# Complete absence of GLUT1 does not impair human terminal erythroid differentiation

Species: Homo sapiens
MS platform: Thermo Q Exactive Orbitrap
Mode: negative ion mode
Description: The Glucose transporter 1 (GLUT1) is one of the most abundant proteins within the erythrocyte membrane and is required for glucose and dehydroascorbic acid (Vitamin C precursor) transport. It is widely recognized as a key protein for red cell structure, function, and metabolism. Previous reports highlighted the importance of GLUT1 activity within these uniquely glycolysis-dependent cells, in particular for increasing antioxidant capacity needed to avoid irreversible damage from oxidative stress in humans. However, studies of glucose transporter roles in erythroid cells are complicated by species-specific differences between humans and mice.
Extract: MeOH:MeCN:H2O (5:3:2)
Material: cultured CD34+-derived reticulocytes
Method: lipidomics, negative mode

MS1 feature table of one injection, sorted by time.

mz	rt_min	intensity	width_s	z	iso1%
220.996	4.04	1.8e4	16	-	-
159.077	4.04	1.6e4	7	-	-
859.708	4.05	2.8e4	22	-	-
283.166	4.05	2.0e4	5	-	-
188.129	4.05	1.4e4	2	-	-
1159.170	4.05	2.1e4	40	-	-
310.004	4.05	1.8e4	13	-	-
401.182	4.05	1.7e4	8	-	-
615.170	4.05	1.6e4	4	-	-
470.261	4.06	2.5e4	56	-	-
490.253	4.06	1.8e4	5	-	-
438.108	4.06	1.8e4	3	-	-
534.355	4.07	2.6e4	48	-	-
245.903	4.07	1.7e4	2	-	-
219.875	4.07	1.5e4	2	-	-
270.216	4.07	1.5e4	2	-	-
277.145	4.07	2.2e4	68	-	-
478.216	4.07	2.1e4	16	-	-
126.055	4.07	1.9e4	8	-	-
289.032	4.07	1.9e4	8	-	-
198.077	4.07	1.8e4	7	-	-
154.050	4.07	1.6e4	6	-	-
291.161	4.07	1.6e4	5	-	-
407.266	4.08	4.9e4	79	-	-
145.864	4.08	3.9e4	5	-	-
312.172	4.08	3.1e4	68	-	-
255.228	4.08	2.0e4	3	-	-
691.520	4.08	1.5e4	2	-	-
239.077	4.09	1.0e5	89	-	-
283.156	4.09	2.3e4	37	-	-
269.176	4.09	2.0e4	9	-	-
231.087	4.09	1.8e4	11	-	-
398.116	4.09	1.8e4	4	-	-
787.828	4.09	1.6e4	3	-	-
257.150	4.09	1.6e4	3	-	-
311.150	4.09	1.5e4	7	-	-
249.817	4.10	1.6e4	6	-	-
355.177	4.10	1.5e4	3	-	-
443.243	4.10	4.2e4	61	-	-
381.338	4.10	2.6e4	45	-	-
330.292	4.11	2.0e4	32	-	-
152.071	4.11	1.9e4	6	-	-
183.930	4.11	1.8e4	9	-	-
761.560	4.11	1.8e4	4	-	-
250.048	4.12	1.3e5	60	-	-
339.200	4.12	8.8e4	71	-	-
319.056	4.12	2.3e4	49	-	-
761.583	4.12	2.0e4	6	-	-
371.066	4.12	2.0e4	6	-	-
308.007	4.12	1.8e4	9	-	-
423.385	4.12	1.6e4	7	-	-
302.148	4.12	1.6e4	3	-	-
519.297	4.13	4.3e4	71	-	-
369.301	4.13	2.5e4	69	-	-
343.177	4.13	2.4e4	27	-	-
519.391	4.13	2.0e4	4	-	-
387.167	4.13	1.9e4	8	-	-
186.113	4.13	1.8e4	18	-	-
145.864	4.13	4.1e4	5	-	-
157.050	4.13	3.5e4	74	-	-
876.147	4.13	1.8e4	6	-	-
843.594	4.13	1.8e4	8	-	-
245.984	4.13	1.8e4	13	-	-
155.082	4.13	1.6e4	4	-	-
286.166	4.13	1.5e4	7	-	-
180.102	4.13	1.4e4	5	-	-
415.234	4.14	2.8e4	66	-	-
373.315	4.14	2.4e4	46	-	-
253.145	4.14	2.0e4	4	-	-
245.903	4.14	1.9e4	3	-	-
131.070	4.14	1.5e4	8	-	-
153.868	4.15	8.5e4	55	-	-
373.094	4.15	2.5e4	59	-	-
150.889	4.15	2.3e4	22	-	-
195.113	4.15	1.8e4	4	-	-
503.201	4.15	2.7e4	57	-	-
311.223	4.15	1.7e4	7	-	-
313.239	4.16	2.6e4	70	-	-
343.192	4.16	2.5e4	68	-	-
159.077	4.16	2.1e4	6	-	-
175.962	4.16	1.9e4	26	-	-
178.977	4.16	1.7e4	12	-	-
198.077	4.16	1.6e4	4	-	-
341.174	4.17	2.3e4	43	-	-
381.374	4.17	1.7e4	4	-	-
465.126	4.17	1.6e4	5	-	-
152.071	4.18	1.7e4	5	-	-
157.061	4.18	1.7e4	3	-	-
193.086	4.18	1.6e4	3	-	-
225.149	4.18	1.5e4	3	-	-
391.306	4.19	4.9e4	51	-	-
317.059	4.19	1.9e4	21	-	-
151.050	4.19	1.8e4	8	-	-
138.055	4.19	1.7e4	7	-	-
425.364	4.19	1.5e4	2	-	-
209.959	4.19	1.4e4	3	-	-
968.197	4.20	2.0e4	5	-	-
168.066	4.20	1.7e4	9	-	-
227.989	4.20	1.7e4	3	-	-
126.055	4.20	1.7e4	5	-	-
169.830	4.20	1.9e4	22	-	-
285.171	4.20	1.7e4	5	-	-
299.114	4.20	1.6e4	2	-	-
255.088	4.21	2.0e4	22	-	-
167.070	4.21	1.6e4	10	-	-
171.884	4.22	1.8e4	5	-	-
212.129	4.22	1.6e4	4	-	-
158.014	4.22	3.1e4	59	-	-
695.300	4.22	1.6e4	8	-	-
461.349	4.22	1.3e4	3	-	-
411.348	4.23	2.4e4	64	-	-
130.995	4.23	2.0e4	33	-	-
231.124	4.23	1.8e4	6	-	-
1098.203	4.23	1.4e4	3	-	-
173.885	4.24	6.2e4	54	-	-
145.864	4.24	4.1e4	6	-	-
205.090	4.24	2.9e4	66	-	-
761.559	4.24	2.0e4	6	-	-
691.520	4.24	1.8e4	5	-	-
341.270	4.24	1.8e4	14	-	-
325.166	4.24	1.8e4	5	-	-
179.074	4.24	1.7e4	4	-	-
519.391	4.24	1.6e4	4	-	-
165.018	4.24	1.5e4	4	-	-
155.865	4.25	5.7e4	55	-	-
307.194	4.25	3.9e4	68	-	-
144.869	4.25	2.3e4	45	-	-
401.182	4.25	2.0e4	31	-	-
289.032	4.25	1.8e4	8	-	-
383.281	4.25	1.5e4	3	-	-
1160.170	4.25	1.5e4	4	-	-
511.359	4.26	7.1e4	56	-	-
844.605	4.26	2.3e4	8	-	-
229.181	4.26	1.5e4	5	-	-
821.568	4.27	3.9e4	13	-	-
766.540	4.27	2.8e4	21	1	56
431.229	4.27	2.7e4	63	-	-
1175.778	4.27	2.3e4	13	1	95
421.187	4.27	1.8e4	14	-	-
340.203	4.27	1.8e4	12	-	-
748.530	4.27	1.7e4	5	-	-
227.990	4.27	1.4e4	4	-	-
365.265	4.28	7.2e4	59	-	-
794.549	4.28	3.5e4	11	-	-
750.545	4.28	3.4e4	10	-	-
844.558	4.28	2.7e4	18	-	-
429.213	4.28	2.7e4	67	-	-
429.124	4.28	2.1e4	10	-	-
1157.171	4.28	2.0e4	5	-	-
311.150	4.28	2.0e4	6	-	-
817.536	4.28	1.9e4	5	-	-
375.202	4.28	1.6e4	8	-	-
179.070	4.28	1.6e4	10	-	-
453.205	4.28	7.8e4	63	1	32
868.608	4.28	3.1e4	17	-	-
227.023	4.28	2.5e4	46	-	-
193.086	4.28	1.6e4	3	-	-
391.316	4.29	4.1e4	57	-	-
189.881	4.29	3.8e4	58	-	-
367.262	4.29	3.0e4	51	-	-
445.243	4.29	2.4e4	58	-	-
366.221	4.29	2.3e4	52	-	-
871.583	4.29	2.2e4	4	-	-
243.968	4.29	1.6e4	11	-	-
843.595	4.30	2.8e4	4	-	-
792.532	4.30	2.4e4	22	-	-
764.524	4.30	2.4e4	17	-	-
820.556	4.30	2.1e4	16	-	-
167.833	4.31	1.6e5	62	-	-
200.858	4.31	5.6e4	7	-	-
135.894	4.31	4.6e4	15	-	-
317.161	4.31	3.8e4	68	-	-
374.054	4.31	3.7e4	66	-	-
817.580	4.31	3.3e4	21	-	-
347.035	4.31	2.8e4	8	-	-
147.860	4.31	2.6e4	66	-	-
852.613	4.31	2.0e4	4	-	-
185.911	4.31	2.0e4	6	-	-
267.066	4.32	1.6e5	4	-	-
166.835	4.32	1.4e5	55	-	-
136.891	4.32	1.1e5	20	-	-
280.024	4.32	3.9e4	17	-	-
819.595	4.32	3.4e4	14	-	-
845.568	4.32	3.3e4	19	-	-
816.532	4.32	3.2e4	22	-	-
738.508	4.32	3.2e4	23	-	-
221.971	4.32	3.1e4	59	-	-
761.583	4.32	2.5e4	7	-	-
127.872	4.32	2.4e4	63	-	-
876.146	4.32	1.9e4	7	-	-
413.218	4.32	1.9e4	6	-	-
490.253	4.32	1.8e4	3	-	-
292.712	4.32	1.7e4	4	-	-
216.934	4.32	1.7e4	6	-	-
285.171	4.32	1.7e4	2	-	-
161.913	4.32	1.1e5	57	-	-
258.901	4.32	3.7e4	7	-	-
265.050	4.32	2.8e4	4	-	-
425.364	4.32	1.8e4	7	-	-
412.162	4.33	1.0e5	62	-	-
143.867	4.33	9.1e4	72	-	-
145.864	4.33	4.7e4	5	-	-
146.866	4.33	2.5e4	50	-	-
459.224	4.33	2.2e4	5	-	-
297.135	4.33	1.9e4	42	-	-
195.102	4.33	1.5e4	4	-	-
160.978	4.34	1.9e4	7	-	-
481.302	4.34	1.8e4	13	-	-
691.566	4.34	1.8e4	8	-	-
132.899	4.34	1.8e4	2	-	-
523.378	4.34	1.7e4	3	-	-
191.107	4.34	1.5e4	8	-	-
168.831	4.34	6.1e4	55	-	-
512.362	4.34	2.6e4	56	-	-
255.088	4.34	2.2e4	29	-	-
145.864	4.35	4.8e4	17	-	-
301.130	4.35	2.8e4	64	-	-
257.176	4.35	2.5e4	73	-	-
417.323	4.35	2.2e4	33	-	-
341.161	4.35	1.9e4	10	-	-
473.239	4.35	1.9e4	5	-	-
167.070	4.35	1.8e4	12	-	-
355.177	4.35	1.8e4	8	-	-
399.203	4.35	1.7e4	3	-	-
298.247	4.35	1.7e4	13	-	-
495.216	4.35	1.6e4	3	-	-
299.044	4.35	1.4e4	6	-	-
510.365	4.36	6.4e4	51	-	-
294.709	4.36	2.3e4	33	-	-
327.181	4.36	2.1e4	64	-	-
385.187	4.36	2.0e4	51	-	-
141.091	4.36	1.7e4	21	-	-
207.069	4.36	1.6e4	6	-	-
344.078	4.36	4.2e4	57	-	-
366.268	4.36	2.0e4	14	-	-
536.407	4.36	1.7e4	6	-	-
240.059	4.36	1.6e4	7	-	-
371.066	4.36	1.5e4	4	-	-
413.155	4.37	1.3e5	62	-	-
165.058	4.37	3.3e4	63	-	-
650.140	4.37	2.5e4	50	-	-
761.391	4.37	2.2e4	22	-	-
302.148	4.37	1.7e4	4	-	-
172.141	4.37	1.6e4	10	-	-
459.260	4.37	1.5e4	2	-	-
615.297	4.37	1.4e4	4	-	-
237.975	4.38	2.3e4	9	-	-
357.156	4.39	2.1e4	51	-	-
311.223	4.39	1.9e4	7	-	-
195.102	4.39	1.4e4	5	-	-
501.206	4.40	8.0e4	60	1	34
245.103	4.40	6.3e4	62	-	-
241.108	4.40	5.4e4	94	-	-
179.074	4.40	2.1e4	24	-	-
269.176	4.40	1.9e4	23	-	-
453.169	4.40	8.8e4	70	-	-
200.904	4.40	5.9e4	67	-	-
425.185	4.40	3.6e4	63	-	-
255.124	4.40	2.8e4	71	-	-
343.140	4.40	2.8e4	62	-	-
355.177	4.40	1.7e4	6	-	-
445.209	4.40	1.7e4	2	-	-
287.187	4.40	1.7e4	3	-	-
453.395	4.40	1.6e4	8	-	-
264.950	4.40	1.6e4	14	-	-
306.135	4.40	1.5e4	3	-	-
206.974	4.41	5.5e4	55	-	-
455.166	4.41	2.9e4	67	-	-
299.114	4.41	2.3e4	29	-	-
140.071	4.41	1.9e4	4	-	-
173.830	4.41	1.5e4	3	-	-
229.072	4.41	1.5e4	4	-	-
263.950	4.42	1.5e5	62	-	-
265.148	4.42	1.1e5	70	-	-
265.947	4.42	5.3e4	61	-	-
144.110	4.42	1.7e4	7	-	-
333.156	4.42	1.6e4	4	-	-
275.150	4.42	2.4e4	68	-	-
271.155	4.42	2.2e4	46	-	-
310.004	4.42	2.1e4	29	-	-
695.300	4.42	1.8e4	24	-	-
241.056	4.42	1.7e4	7	-	-
173.045	4.43	6.6e4	71	-	-
299.187	4.43	3.0e4	69	-	-
297.280	4.43	2.2e4	33	-	-
320.997	4.43	2.1e4	23	-	-
183.930	4.43	1.8e4	13	-	-
417.192	4.44	1.2e5	74	-	-
137.027	4.44	4.2e4	72	-	-
414.159	4.44	3.6e4	54	-	-
761.558	4.44	2.5e4	8	-	-
393.945	4.44	2.3e4	21	-	-
289.129	4.44	2.2e4	62	-	-
403.198	4.44	2.2e4	54	-	-
478.216	4.44	2.1e4	24	-	-
399.239	4.44	1.8e4	4	-	-
211.170	4.44	1.5e4	4	-	-
243.886	4.44	1.4e4	9	-	-
438.177	4.45	5.6e4	63	-	-
359.172	4.45	3.0e4	74	-	-
225.149	4.45	1.7e4	11	-	-
968.195	4.45	1.6e4	3	-	-
257.212	4.45	1.4e4	3	-	-
247.820	4.45	2.0e4	2	-	-
243.196	4.45	1.9e4	4	-	-
316.979	4.45	1.6e4	8	-	-
418.196	4.46	3.5e4	72	-	-
227.092	4.46	2.7e4	72	-	-
341.233	4.46	2.1e4	59	-	-
376.185	4.46	2.0e4	18	-	-
234.158	4.46	1.6e4	3	-	-
251.129	4.46	1.6e4	8	-	-
170.910	4.46	1.5e4	6	-	-
183.138	4.47	1.9e4	18	-	-
461.239	4.47	1.3e4	4	-	-
225.113	4.48	2.4e4	67	-	-
169.050	4.48	1.7e4	8	-	-
240.059	4.48	1.7e4	6	-	-
459.260	4.48	1.4e4	4	-	-
283.192	4.48	2.5e4	68	-	-
341.270	4.48	1.8e4	19	-	-
391.286	4.49	4.0e4	74	-	-
271.119	4.50	5.0e4	93	-	-
383.281	4.50	2.1e4	15	-	-
371.172	4.50	2.7e4	62	-	-
567.007	4.50	2.6e4	28	-	-
397.333	4.50	2.3e4	69	-	-
241.922	4.50	1.4e4	5	-	-
297.171	4.50	1.4e4	6	-	-
437.208	4.51	6.4e4	72	-	-
485.004	4.51	3.0e4	28	-	-
371.208	4.51	2.5e4	63	-	-
421.187	4.51	2.2e4	21	-	-
313.130	4.51	2.2e4	56	-	-
285.171	4.51	1.9e4	24	-	-
423.385	4.51	1.8e4	13	-	-
353.200	4.51	1.6e4	11	-	-
241.973	4.51	1.4e4	2	-	-
167.938	4.51	1.3e4	3	-	-
286.000	4.52	3.8e4	68	-	-
345.156	4.52	3.3e4	73	-	-
403.000	4.52	3.2e4	33	-	-
719.344	4.52	3.0e4	67	-	-
285.135	4.52	2.6e4	71	-	-
389.182	4.52	2.5e4	63	-	-
387.167	4.52	2.0e4	22	-	-
289.992	4.52	1.9e4	6	-	-
311.150	4.52	1.8e4	15	-	-
172.097	4.52	1.7e4	4	-	-
303.145	4.52	1.7e4	9	-	-
381.374	4.52	1.5e4	8	-	-
223.984	4.52	1.3e4	5	-	-
285.207	4.53	3.0e4	74	-	-
443.229	4.53	1.9e4	9	-	-
431.193	4.53	1.8e4	25	-	-
227.990	4.53	1.7e4	13	-	-
227.973	4.53	1.6e4	16	-	-
223.145	4.53	1.6e4	4	-	-
467.124	4.54	1.7e4	12	-	-
158.938	4.54	1.7e4	4	-	-
150.001	4.54	1.5e4	9	-	-
191.107	4.54	1.5e4	3	-	-
537.383	4.54	1.4e4	3	-	-
259.155	4.54	2.5e4	72	-	-
968.195	4.54	1.7e4	5	-	-
301.145	4.55	7.6e4	76	-	-
287.150	4.55	2.3e4	62	-	-
311.223	4.55	1.9e4	5	-	-
325.166	4.55	1.8e4	14	-	-
201.149	4.55	1.7e4	10	-	-
229.181	4.55	1.7e4	11	-	-
526.253	4.56	1.1e5	73	-	-
489.250	4.56	5.5e4	78	-	-
331.176	4.56	2.8e4	65	-	-
283.119	4.56	2.3e4	36	-	-
381.338	4.56	2.2e4	15	-	-
298.247	4.56	1.8e4	10	-	-
327.218	4.56	1.7e4	16	-	-
425.364	4.56	1.7e4	17	-	-
473.239	4.56	1.6e4	7	-	-
355.213	4.56	1.6e4	3	-	-
465.431	4.56	1.5e4	7	-	-
331.140	4.57	3.1e4	72	-	-
327.145	4.57	2.5e4	55	-	-
401.218	4.57	2.5e4	58	-	-
255.160	4.57	2.1e4	40	-	-
761.560	4.57	2.1e4	6	-	-
1157.170	4.57	2.0e4	24	-	-
343.213	4.57	1.9e4	32	-	-
459.225	4.57	1.8e4	17	-	-
357.228	4.57	1.7e4	6	-	-
359.208	4.57	1.5e4	3	-	-
478.253	4.57	1.1e5	73	1	20
567.297	4.57	3.3e4	71	-	-
413.218	4.57	1.6e4	13	-	-
453.395	4.57	1.6e4	9	-	-
371.066	4.57	1.5e4	9	-	-
399.239	4.57	1.5e4	3	-	-
471.261	4.57	1.4e4	5	-	-
786.673	4.57	1.4e4	3	-	-
